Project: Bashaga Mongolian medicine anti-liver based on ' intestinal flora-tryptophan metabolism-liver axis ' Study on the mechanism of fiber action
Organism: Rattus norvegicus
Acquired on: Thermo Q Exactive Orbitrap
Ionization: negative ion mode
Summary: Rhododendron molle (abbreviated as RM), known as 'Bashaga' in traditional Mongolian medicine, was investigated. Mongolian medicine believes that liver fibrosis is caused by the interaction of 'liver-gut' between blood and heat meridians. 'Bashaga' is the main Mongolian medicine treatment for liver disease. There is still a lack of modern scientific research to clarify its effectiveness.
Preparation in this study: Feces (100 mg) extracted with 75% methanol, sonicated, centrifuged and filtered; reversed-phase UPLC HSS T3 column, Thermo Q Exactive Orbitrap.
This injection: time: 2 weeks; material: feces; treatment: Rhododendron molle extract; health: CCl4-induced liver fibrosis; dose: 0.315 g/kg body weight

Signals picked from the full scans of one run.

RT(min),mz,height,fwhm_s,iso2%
8.87,525.3194,4.0e5,9,-
8.87,450.2679,3.7e5,9,-
8.87,440.2650,3.0e5,7,-
8.87,502.1343,2.7e5,7,-
8.87,445.2568,2.6e5,7,-
8.87,470.3118,2.2e5,9,-
8.87,462.2470,2.1e5,7,-
8.87,504.1309,1.8e5,7,-
8.87,605.4051,1.2e5,9,-
8.87,424.1553,1.1e5,13,-
8.87,545.3316,9.3e4,9,-
8.87,524.3075,8.8e4,11,-
8.87,305.1757,6.2e4,17,-
8.87,453.3214,6.1e4,13,-
8.87,535.3093,5.3e4,15,-
8.87,605.2627,5.2e4,13,-
8.87,414.1264,4.9e4,13,-
8.87,235.8434,3.6e4,24,-
8.91,485.3385,3.0e5,9,-
8.91,607.3195,2.0e5,11,-
8.91,590.3295,9.7e4,11,-
8.91,395.1525,8.9e4,24,-
8.91,535.2648,8.5e4,26,-
8.91,441.1577,5.9e4,11,-
8.91,627.4826,5.4e4,11,-
8.91,467.2419,5.1e4,11,-
8.91,295.9221,3.9e4,37,-
8.95,471.3474,5.9e5,9,-
8.95,398.3270,5.8e5,9,-
8.95,431.3162,5.1e5,9,-
8.95,453.3007,2.9e5,9,-
8.95,343.2309,1.4e5,13,-
8.95,312.2542,1.3e5,9,-
8.95,541.3171,1.1e5,22,-
8.95,491.3212,1.0e5,13,-
8.95,450.2986,1.0e5,13,-
8.95,527.3015,9.0e4,17,-
8.95,407.2802,6.9e4,33,-
8.95,667.4203,6.4e4,9,-
8.95,157.9302,3.6e4,35,-
